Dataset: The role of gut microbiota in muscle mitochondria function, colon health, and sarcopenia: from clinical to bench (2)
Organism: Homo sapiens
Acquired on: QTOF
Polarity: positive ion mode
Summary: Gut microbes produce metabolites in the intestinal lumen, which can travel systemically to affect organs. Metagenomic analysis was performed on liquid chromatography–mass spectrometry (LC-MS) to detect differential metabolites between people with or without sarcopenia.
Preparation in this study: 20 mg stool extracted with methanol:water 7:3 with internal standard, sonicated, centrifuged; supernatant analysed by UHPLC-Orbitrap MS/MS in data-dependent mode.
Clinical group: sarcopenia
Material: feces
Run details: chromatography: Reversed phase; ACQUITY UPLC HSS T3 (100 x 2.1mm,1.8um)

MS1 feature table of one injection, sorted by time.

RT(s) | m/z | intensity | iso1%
615 | 445.330 | 6.1e2 | -
616 | 574.318 | 9.1e2 | 42
616 | 395.256 | 7.0e2 | -
616 | 557.291 | 4.3e2 | -
616 | 297.242 | 3.6e2 | -
616 | 616.410 | 6.6e2 | -
616 | 228.129 | 5.7e2 | -
616 | 397.342 | 4.7e2 | -
617 | 394.292 | 7.8e2 | -
617 | 229.141 | 3.2e2 | -
617 | 501.388 | 2.5e2 | -
617 | 107.967 | 5.2e2 | -
618 | 358.331 | 7.1e2 | -
618 | 384.311 | 6.8e2 | -
618 | 457.331 | 3.6e2 | -
618 | 373.314 | 3.4e2 | -
619 | 457.366 | 3.9e2 | -
619 | 395.326 | 6.3e2 | -
620 | 429.328 | 6.8e2 | -
620 | 448.354 | 6.4e2 | -
620 | 598.401 | 4.8e2 | -
621 | 436.342 | 1.1e3 | 34
621 | 431.352 | 9.8e2 | -
621 | 280.263 | 7.9e2 | -
621 | 469.328 | 4.7e2 | -
621 | 441.297 | 1.6e3 | 29
621 | 205.143 | 6.2e2 | -
621 | 336.323 | 4.0e2 | -
621 | 163.133 | 3.7e2 | -
621 | 602.426 | 3.3e2 | -
623 | 425.342 | 1.4e3 | 35
623 | 427.357 | 7.6e2 | -
623 | 415.320 | 6.3e2 | -
623 | 455.314 | 4.9e2 | -
623 | 300.291 | 2.8e2 | -
623 | 427.281 | 3.9e2 | -
623 | 387.290 | 3.5e2 | -
624 | 426.274 | 7.5e2 | -
624 | 423.362 | 3.6e2 | -
625 | 538.386 | 1.2e3 | 38
625 | 453.440 | 4.4e2 | -
625 | 207.159 | 2.9e2 | -
626 | 443.384 | 2.9e2 | -
626 | 305.244 | 2.7e2 | -
627 | 539.264 | 5.2e2 | -
627 | 87.044 | 1.4e3 | -
627 | 615.404 | 2.7e2 | -
628 | 394.292 | 7.2e2 | -
628 | 312.290 | 7.5e2 | -
628 | 223.206 | 4.4e2 | -
628 | 89.060 | 2.7e2 | -
629 | 550.256 | 1.5e3 | -
629 | 551.262 | 9.5e2 | -
629 | 421.310 | 6.1e2 | -
629 | 406.292 | 4.2e2 | -
629 | 366.300 | 7.6e2 | -
629 | 479.313 | 3.4e2 | -
630 | 370.332 | 1.2e3 | -
630 | 358.332 | 8.0e2 | -
630 | 264.268 | 6.7e2 | -
630 | 130.159 | 5.0e2 | -
630 | 158.964 | 3.6e2 | -
631 | 392.314 | 5.5e2 | -
631 | 746.560 | 4.7e2 | -
631 | 372.347 | 4.4e2 | -
631 | 703.537 | 4.0e2 | -
632 | 422.316 | 3.9e2 | -
632 | 595.348 | 3.4e2 | -
632 | 423.325 | 5.7e2 | -
632 | 431.315 | 5.5e2 | -
633 | 480.368 | 7.6e2 | -
633 | 357.279 | 5.7e2 | -
633 | 481.369 | 4.6e2 | -
633 | 429.334 | 4.5e2 | -
633 | 617.473 | 4.3e2 | -
633 | 444.354 | 3.1e2 | -
633 | 485.323 | 5.5e2 | -
634 | 702.535 | 9.0e2 | -
634 | 441.335 | 4.8e2 | -
635 | 427.304 | 3.3e2 | -
636 | 324.290 | 5.4e2 | -
636 | 309.242 | 5.2e2 | -
637 | 418.287 | 6.4e2 | -
637 | 279.232 | 4.8e2 | -
637 | 597.448 | 4.4e2 | -
637 | 663.460 | 4.3e2 | -
637 | 575.466 | 2.9e2 | -
637 | 441.372 | 5.5e2 | -
637 | 481.364 | 4.9e2 | -
637 | 374.303 | 4.8e2 | -
637 | 281.247 | 3.3e2 | -
638 | 423.361 | 1.1e3 | -
638 | 459.346 | 6.3e2 | -
638 | 475.342 | 3.2e2 | -
638 | 181.123 | 3.6e2 | -
639 | 527.434 | 1.4e3 | -
639 | 571.460 | 1.3e3 | -
639 | 617.418 | 1.0e3 | -
639 | 607.289 | 9.3e2 | 44
639 | 615.403 | 3.4e2 | -
640 | 597.306 | 6.9e2 | 56
641 | 575.412 | 1.0e3 | 33
641 | 528.437 | 2.7e2 | -
641 | 228.129 | 2.6e2 | -
642 | 444.340 | 6.6e2 | -
642 | 602.431 | 8.4e2 | 43
642 | 239.148 | 5.1e2 | -
643 | 531.386 | 1.3e3 | 33
643 | 390.301 | 3.8e2 | -
643 | 560.368 | 1.0e3 | -
643 | 283.175 | 4.0e2 | -
643 | 158.964 | 3.6e2 | -
643 | 327.201 | 3.0e2 | -
644 | 660.292 | 5.5e2 | -
644 | 89.060 | 4.6e2 | -
645 | 461.362 | 1.3e3 | 37
645 | 485.323 | 3.6e2 | -
645 | 441.372 | 3.1e2 | -
646 | 561.372 | 3.3e2 | -
646 | 195.122 | 5.2e2 | -
646 | 151.096 | 5.1e2 | -
646 | 408.307 | 3.3e2 | -
647 | 399.308 | 1.5e3 | 26
647 | 349.273 | 8.7e2 | -
647 | 389.266 | 7.7e2 | -
647 | 350.326 | 8.1e2 | -
647 | 355.281 | 6.9e2 | -
648 | 377.326 | 6.5e2 | -
649 | 372.347 | 1.3e3 | -
649 | 102.092 | 5.6e2 | -
649 | 517.330 | 6.7e2 | -
649 | 539.312 | 6.3e2 | -
649 | 100.076 | 3.4e2 | -
650 | 256.264 | 1.2e3 | -
651 | 551.265 | 7.9e2 | -
651 | 366.336 | 5.4e2 | -
651 | 584.420 | 4.4e2 | -
653 | 615.403 | 1.4e3 | -
653 | 583.413 | 6.7e2 | -
653 | 221.153 | 5.1e2 | -
653 | 181.122 | 9.4e2 | -
653 | 520.354 | 4.6e2 | -
653 | 420.301 | 3.8e2 | -
655 | 158.963 | 3.8e2 | -
656 | 548.299 | 6.4e2 | -
656 | 423.361 | 3.2e2 | -
656 | 531.274 | 1.1e3 | 42
656 | 576.469 | 2.9e2 | -
657 | 357.279 | 5.1e2 | -
657 | 279.232 | 5.9e2 | -
657 | 439.357 | 5.5e2 | -
657 | 441.372 | 5.2e2 | -
657 | 457.350 | 3.9e2 | -
658 | 326.305 | 1.1e3 | 29
658 | 408.308 | 9.6e2 | -
658 | 575.466 | 7.9e2 | -
658 | 597.447 | 6.6e2 | -
658 | 311.258 | 3.5e2 | -
658 | 589.482 | 2.8e2 | -
658 | 600.466 | 4.0e2 | -
658 | 660.292 | 3.5e2 | -
658 | 368.316 | 3.1e2 | -
659 | 654.330 | 1.2e3 | -
659 | 637.304 | 5.4e2 | -
659 | 659.287 | 3.7e2 | -
659 | 529.889 | 3.2e2 | -
659 | 427.356 | 5.4e2 | -
661 | 413.378 | 3.1e2 | -
661 | 465.335 | 3.4e2 | -
662 | 435.289 | 1.7e3 | 30
662 | 615.404 | 1.4e3 | -
662 | 420.301 | 4.4e2 | -
662 | 221.154 | 3.7e2 | -
662 | 616.409 | 1.3e3 | -
662 | 483.380 | 6.0e2 | -
662 | 520.355 | 3.7e2 | -
662 | 435.358 | 3.6e2 | -
662 | 583.413 | 3.5e2 | -
663 | 431.323 | 4.2e2 | -
663 | 158.964 | 3.0e2 | -
663 | 437.374 | 3.2e2 | -
664 | 427.389 | 9.3e2 | -
664 | 449.370 | 7.5e2 | -
664 | 557.454 | 4.6e2 | -
664 | 439.320 | 4.1e2 | -
664 | 100.076 | 3.6e2 | -
664 | 862.608 | 3.6e2 | -
664 | 391.331 | 3.5e2 | -
664 | 425.340 | 3.2e2 | -
664 | 565.280 | 3.0e2 | -
665 | 598.401 | 1.2e3 | -
665 | 818.581 | 6.4e2 | -
665 | 584.421 | 5.9e2 | -
665 | 673.533 | 4.8e2 | -
666 | 459.347 | 1.6e3 | -
666 | 774.555 | 1.2e3 | 34
666 | 513.320 | 6.2e2 | -
666 | 499.339 | 5.9e2 | -
666 | 535.302 | 3.3e2 | -
666 | 936.680 | 3.2e2 | -
666 | 628.498 | 1.1e3 | -
666 | 491.363 | 1.1e3 | 34
667 | 369.297 | 9.2e2 | -
667 | 347.315 | 3.8e2 | -
667 | 663.453 | 3.5e2 | -
668 | 584.473 | 1.6e3 | -
668 | 551.264 | 8.9e2 | -
668 | 550.257 | 5.8e2 | -
668 | 892.654 | 6.3e2 | -
668 | 419.293 | 3.9e2 | -
668 | 436.293 | 3.7e2 | -
669 | 181.122 | 1.7e3 | -
669 | 386.362 | 6.9e2 | -
669 | 691.457 | 4.8e2 | -
669 | 629.501 | 4.1e2 | -
669 | 702.535 | 2.4e2 | -
670 | 647.434 | 4.0e2 | -
670 | 598.451 | 1.1e3 | -
670 | 848.628 | 8.1e2 | 45
671 | 541.450 | 6.5e2 | -
671 | 600.464 | 3.9e2 | -
672 | 804.602 | 1.0e3 | 39
672 | 585.475 | 5.1e2 | -
672 | 461.362 | 4.0e2 | -
673 | 195.122 | 4.6e2 | -
673 | 89.060 | 3.7e2 | -
673 | 107.967 | 3.7e2 | -
673 | 391.341 | 3.7e2 | -
673 | 569.274 | 4.6e2 | -
673 | 589.428 | 3.7e2 | -
673 | 239.148 | 3.2e2 | -
674 | 608.285 | 1.4e3 | 35
674 | 408.368 | 1.3e3 | 25
674 | 760.576 | 1.2e3 | -
674 | 535.270 | 8.6e2 | -
674 | 553.279 | 7.6e2 | -
674 | 552.272 | 5.8e2 | -
674 | 364.342 | 4.4e2 | -
674 | 549.249 | 1.2e3 | 38
674 | 551.263 | 3.3e2 | -
675 | 545.402 | 5.0e2 | -
675 | 151.096 | 3.5e2 | -
675 | 716.550 | 9.3e2 | 55
676 | 501.376 | 8.9e2 | -
676 | 185.115 | 9.3e2 | -
676 | 483.380 | 4.0e2 | -
677 | 457.349 | 1.6e3 | 23
677 | 672.524 | 8.8e2 | -
678 | 413.324 | 8.6e2 | -
678 | 87.044 | 6.7e2 | -
679 | 227.126 | 1.2e3 | -
680 | 469.328 | 1.2e3 | 37
680 | 429.333 | 4.7e2 | -
680 | 281.247 | 4.7e2 | -
681 | 313.274 | 1.6e3 | 26
681 | 330.301 | 5.3e2 | -
681 | 694.139 | 2.5e2 | -
681 | 335.255 | 1.5e3 | 23
681 | 443.388 | 5.0e2 | -
682 | 584.422 | 8.6e2 | 53
682 | 565.280 | 6.6e2 | -
685 | 158.964 | 4.3e2 | -
686 | 575.466 | 5.4e2 | -
686 | 617.416 | 4.4e2 | -
687 | 557.452 | 3.5e2 | -
687 | 411.362 | 9.1e2 | -
687 | 599.463 | 3.9e2 | -
688 | 279.232 | 3.6e2 | -
688 | 600.467 | 3.6e2 | -
688 | 597.447 | 6.9e2 | 47
688 | 611.464 | 2.5e2 | -
689 | 617.474 | 4.6e2 | -
691 | 671.381 | 5.1e2 | -
691 | 473.344 | 2.6e2 | -
692 | 107.967 | 2.7e2 | -
692 | 425.304 | 8.9e2 | 34
692 | 529.889 | 3.4e2 | -
693 | 628.497 | 2.6e2 | -
693 | 447.286 | 7.7e2 | -
694 | 433.331 | 3.4e2 | -
694 | 425.375 | 3.2e2 | -
694 | 658.507 | 2.7e2 | -
695 | 457.340 | 4.1e2 | -
695 | 399.322 | 2.7e2 | -
695 | 424.362 | 2.9e2 | -
696 | 455.313 | 1.5e3 | 30
696 | 415.320 | 1.4e3 | 28
696 | 418.343 | 4.7e2 | -
696 | 185.115 | 5.4e2 | -
696 | 87.044 | 3.2e2 | -
697 | 413.323 | 2.8e2 | -
697 | 227.125 | 9.7e2 | -
698 | 413.262 | 1.7e3 | 27
700 | 658.508 | 2.9e2 | -
701 | 597.448 | 5.0e2 | -
701 | 619.488 | 2.4e2 | -
702 | 617.473 | 4.5e2 | -
702 | 599.463 | 3.7e2 | -
702 | 611.463 | 3.8e2 | -
702 | 613.477 | 2.8e2 | -
703 | 501.375 | 3.6e2 | -
705 | 429.333 | 6.6e2 | -
705 | 663.453 | 4.4e2 | -
708 | 443.347 | 5.8e2 | -
709 | 483.344 | 5.0e2 | -
709 | 438.379 | 3.7e2 | -
709 | 490.388 | 3.5e2 | -
711 | 338.341 | 4.0e2 | -
711 | 540.446 | 3.4e2 | -
711 | 556.441 | 3.0e2 | -
715 | 601.420 | 4.3e2 | -
717 | 429.334 | 7.4e2 | -
718 | 87.044 | 3.1e2 | -
718 | 158.964 | 4.0e2 | -
719 | 600.466 | 2.8e2 | -
720 | 695.519 | 3.4e2 | -
721 | 694.139 | 2.9e2 | -
722 | 529.889 | 1.4e3 | 34
722 | 601.419 | 4.9e2 | -
723 | 130.159 | 5.5e2 | -
723 | 101.071 | 4.0e2 | -
723 | 570.915 | 7.3e2 | 42
723 | 399.309 | 3.5e2 | -
724 | 443.336 | 4.7e2 | -
724 | 501.376 | 3.0e2 | -
724 | 107.967 | 1.6e3 | -
724 | 469.328 | 1.4e3 | 34
724 | 80.948 | 9.2e2 | -
724 | 487.359 | 4.6e2 | -
725 | 485.359 | 5.2e2 | -
725 | 229.141 | 3.2e2 | -
725 | 244.954 | 5.1e2 | -
726 | 599.409 | 1.7e3 | -
726 | 560.369 | 3.3e2 | -
726 | 202.969 | 1.1e3 | -
727 | 144.048 | 7.2e2 | -
727 | 247.004 | 1.5e3 | -
728 | 404.993 | 1.4e3 | -
728 | 278.955 | 7.8e2 | -
728 | 480.979 | 1.3e3 | -
728 | 82.998 | 9.2e2 | -
728 | 578.958 | 8.7e2 | -
728 | 141.040 | 5.8e2 | -
728 | 436.943 | 5.4e2 | -
729 | 282.014 | 1.2e3 | -
729 | 556.965 | 1.0e3 | -
729 | 354.941 | 7.7e2 | -
729 | 342.960 | 4.1e2 | -
729 | 457.283 | 7.7e2 | -
730 | 158.997 | 1.4e3 | -
730 | 187.064 | 7.7e2 | -
730 | 812.931 | 4.4e2 | -
730 | 576.934 | 4.4e2 | -
730 | 654.944 | 1.5e3 | -
730 | 730.930 | 1.4e3 | -
730 | 432.926 | 1.4e3 | -
730 | 315.006 | 1.2e3 | -
730 | 418.946 | 9.2e2 | -
730 | 315.963 | 7.2e2 | -
730 | 374.938 | 6.1e2 | -
730 | 512.929 | 4.6e2 | -
730 | 514.929 | 3.7e2 | -
731 | 276.933 | 1.0e3 | -
731 | 590.915 | 7.4e2 | -
731 | 199.001 | 7.4e2 | -
731 | 175.028 | 6.0e2 | -
731 | 434.922 | 5.2e2 | -
731 | 292.910 | 3.9e2 | -
731 | 532.926 | 3.8e2 | -
731 | 345.053 | 3.7e2 | -
731 | 333.017 | 3.6e2 | -
731 | 261.101 | 3.3e2 | -
731 | 159.970 | 1.3e3 | -
731 | 102.969 | 6.6e2 | -
731 | 85.941 | 3.2e2 | -
732 | 356.940 | 7.3e2 | -
732 | 98.962 | 1.0e3 | -
733 | 358.936 | 3.0e2 | -
733 | 456.941 | 3.6e2 | -
734 | 381.297 | 5.0e2 | -
734 | 100.957 | 3.1e2 | -
736 | 344.984 | 6.7e2 | -
736 | 130.159 | 3.0e2 | -
736 | 502.973 | 3.0e2 | -
737 | 280.954 | 2.9e2 | -
739 | 216.949 | 2.9e2 | -
740 | 186.118 | 3.0e2 | -
741 | 104.993 | 1.1e3 | -
743 | 417.336 | 6.9e2 | -
744 | 227.125 | 1.3e3 | -
744 | 74.932 | 7.2e2 | -
744 | 80.948 | 5.4e2 | -
744 | 205.143 | 4.0e2 | -
744 | 163.133 | 1.3e3 | -
747 | 87.044 | 8.1e2 | -
748 | 107.070 | 4.7e2 | -
748 | 89.060 | 4.4e2 | -
750 | 338.967 | 4.8e2 | -
750 | 262.981 | 4.2e2 | -
750 | 104.993 | 7.1e2 | -
